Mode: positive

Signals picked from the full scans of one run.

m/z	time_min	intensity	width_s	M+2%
537.505	17.51	5.2e1	30	-
700.659	17.51	5.1e1	3	-
546.491	17.51	4.7e1	22	-
597.608	17.51	3.8e1	6	-
385.293	17.51	3.4e1	11	-
518.457	17.51	3.3e1	5	-
102.087	17.51	2.5e1	5	-
529.441	17.51	2.3e1	5	-
574.516	17.52	6.1e1	5	-
694.691	17.52	5.8e1	10	-
708.506	17.52	4.1e1	5	-
570.464	17.52	3.4e1	4	-
313.237	17.52	2.6e1	7	-
556.449	17.52	2.3e1	14	-
528.412	17.52	2.3e1	4	-
261.125	17.52	1.4e1	5	-
595.587	17.53	6.2e1	6	-
654.621	17.53	6.2e1	3	-
567.552	17.53	6.1e1	6	-
586.518	17.53	4.6e1	6	-
508.464	17.53	4.3e1	5	-
573.494	17.53	4.3e1	5	-
744.668	17.53	4.2e1	5	-
525.500	17.53	4.2e1	5	-
740.682	17.53	3.3e1	9	-
752.520	17.53	3.0e1	5	-
747.557	17.53	2.8e1	5	-
481.446	17.53	1.7e1	3	-
673.623	17.54	5.4e1	5	-
600.526	17.54	5.2e1	11	-
535.488	17.54	5.2e1	4	-
696.631	17.54	4.3e1	4	-
763.487	17.54	2.3e1	3	-
407.330	17.54	1.9e1	3	-
393.303	17.54	1.8e1	7	-
182.190	17.55	6.3e1	11	-
549.501	17.55	5.3e1	13	-
524.509	17.55	4.8e1	5	-
669.608	17.55	4.8e1	9	-
687.651	17.55	4.6e1	12	-
575.525	17.55	4.4e1	5	-
699.631	17.55	4.1e1	10	-
709.644	17.55	3.7e1	5	-
766.710	17.55	2.5e1	4	-
512.407	17.55	1.8e1	7	-
533.473	17.55	4.3e1	8	-
102.093	17.55	3.1e1	9	-
663.457	17.55	2.9e1	10	-
668.628	17.56	5.4e1	5	-
628.573	17.56	4.9e1	4	-
520.486	17.56	4.4e1	5	-
627.546	17.56	4.1e1	6	-
544.487	17.56	2.9e1	4	-
528.548	17.56	2.8e1	3	-
465.409	17.56	2.3e1	4	-
747.544	17.56	2.0e1	4	-
812.704	17.56	1.3e1	4	-
702.666	17.57	6.2e1	10	-
708.675	17.57	6.2e1	4	-
656.600	17.57	5.5e1	6	-
401.283	17.57	5.1e1	6	-
764.528	17.57	3.5e1	7	-
760.703	17.57	3.5e1	5	-
484.367	17.57	1.7e1	4	-
614.539	17.58	5.1e1	5	-
551.517	17.58	5.0e1	6	-
217.102	17.58	3.6e1	11	-
605.424	17.58	2.3e1	4	-
685.443	17.59	2.1e1	4	-
490.424	17.59	1.8e1	4	-
510.497	17.60	3.6e1	5	-
731.702	17.60	2.9e1	6	-
719.726	17.60	2.7e1	4	-
802.776	17.60	2.4e1	5	-
102.089	17.60	2.3e1	9	-
357.259	17.61	4.5e1	4	-
569.583	17.61	2.4e1	3	-
393.291	17.61	1.3e1	3	-
716.677	17.61	5.6e1	5	-
675.637	17.62	5.8e1	6	-
430.912	17.62	5.2e1	9	-
722.701	17.62	4.9e1	5	-
762.714	17.62	3.7e1	5	-
129.988	17.62	3.7e1	21	-
519.461	17.62	3.4e1	10	-
443.327	17.62	3.3e1	5	-
399.300	17.62	2.0e1	3	-
141.138	17.63	6.1e1	3	-
748.709	17.63	4.0e1	3	-
556.569	17.63	3.1e1	4	-
158.961	17.64	6.3e1	4	-
627.557	17.64	5.6e1	10	-
684.623	17.64	5.3e1	11	-
758.686	17.64	3.9e1	3	-
745.657	17.64	3.5e1	7	-
362.921	17.64	3.4e1	3	-
521.479	17.64	3.2e1	4	-
507.447	17.64	2.7e1	3	-
410.349	17.64	1.3e1	5	-
524.508	17.65	5.6e1	4	-
534.489	17.65	4.9e1	4	-
445.314	17.65	3.5e1	6	-
557.468	17.65	3.0e1	5	-
771.726	17.65	2.6e1	5	-
393.290	17.65	1.2e1	4	-
700.653	17.66	6.0e1	3	-
710.667	17.66	5.6e1	10	-
730.687	17.66	4.5e1	3	-
742.704	17.66	4.1e1	4	-
770.693	17.66	3.2e1	7	-
574.524	17.66	6.1e1	18	-
685.626	17.66	4.8e1	11	-
697.650	17.66	4.5e1	6	-
747.685	17.66	4.0e1	6	-
520.469	17.66	3.4e1	3	-
694.669	17.67	5.6e1	4	-
656.582	17.67	5.0e1	3	-
641.571	17.67	4.7e1	6	-
587.523	17.67	4.4e1	6	-
712.659	17.67	4.2e1	5	-
546.497	17.67	4.2e1	4	-
313.227	17.67	2.1e1	3	-
394.332	17.67	1.8e1	4	-
706.694	17.68	5.8e1	3	-
698.636	17.68	5.6e1	7	-
691.669	17.68	5.4e1	4	-
544.479	17.68	2.3e1	5	-
466.419	17.68	2.1e1	8	-
685.443	17.68	1.9e1	5	-
672.625	17.69	6.2e1	13	-
559.488	17.69	3.8e1	19	-
399.309	17.69	1.8e1	5	-
870.747	17.69	1.6e1	6	-
689.657	17.70	6.2e1	5	-
683.613	17.70	5.1e1	12	-
583.597	17.70	3.9e1	7	-
513.517	17.70	1.9e1	5	-
588.547	17.71	6.2e1	4	-
561.503	17.71	5.6e1	7	-
522.492	17.71	4.7e1	7	-
746.681	17.71	4.7e1	5	-
585.502	17.71	4.5e1	6	-
493.441	17.71	2.9e1	7	-
695.637	17.72	5.9e1	4	-
615.545	17.72	5.7e1	9	-
599.528	17.72	5.1e1	6	-
611.624	17.72	4.7e1	8	-
429.315	17.72	3.1e1	5	-
482.466	17.72	2.9e1	5	-
500.512	17.72	1.8e1	4	-
684.615	17.72	6.0e1	7	-
572.496	17.72	4.8e1	5	-
754.695	17.72	3.2e1	8	-
765.496	17.72	2.8e1	4	-
670.616	17.73	5.9e1	5	-
718.698	17.73	5.9e1	5	-
687.622	17.73	5.6e1	5	-
701.643	17.73	4.4e1	3	-
525.511	17.73	3.7e1	9	-
406.330	17.73	2.9e1	7	-
443.330	17.73	2.5e1	6	-
752.514	17.73	2.2e1	5	-
563.520	17.74	6.2e1	12	-
560.506	17.74	5.3e1	12	-
507.456	17.74	3.8e1	6	-
508.474	17.74	3.5e1	6	-
495.456	17.74	2.8e1	9	-
504.442	17.74	2.4e1	12	-
501.391	17.74	1.7e1	4	-
100.106	17.74	1.7e1	3	-
684.636	17.75	5.4e1	6	-
533.477	17.75	4.8e1	2	-
496.475	17.75	4.5e1	7	-
357.261	17.75	4.5e1	7	-
490.423	17.75	2.1e1	8	-
704.681	17.76	6.4e1	8	-
630.583	17.76	6.3e1	4	-
642.588	17.76	6.0e1	7	-
547.483	17.76	4.9e1	5	-
498.495	17.76	3.9e1	5	-
509.470	17.76	3.7e1	3	-
543.451	17.76	3.5e1	8	-
494.468	17.76	3.4e1	6	-
518.455	17.76	2.4e1	4	-
512.396	17.76	1.9e1	3	-
465.404	17.76	1.9e1	4	-
533.357	17.76	1.8e1	9	-
486.486	17.76	1.8e1	4	-
551.522	17.77	5.6e1	6	-
526.524	17.77	5.3e1	14	-
586.515	17.77	5.2e1	4	-
545.470	17.77	4.3e1	4	-
546.491	17.77	4.3e1	9	-
532.477	17.77	3.8e1	12	-
768.705	17.77	2.9e1	4	-
518.468	17.77	2.8e1	4	-
643.580	17.77	6.0e1	12	-
535.489	17.77	5.4e1	13	-
686.646	17.77	4.9e1	4	-
670.611	17.77	4.9e1	4	-
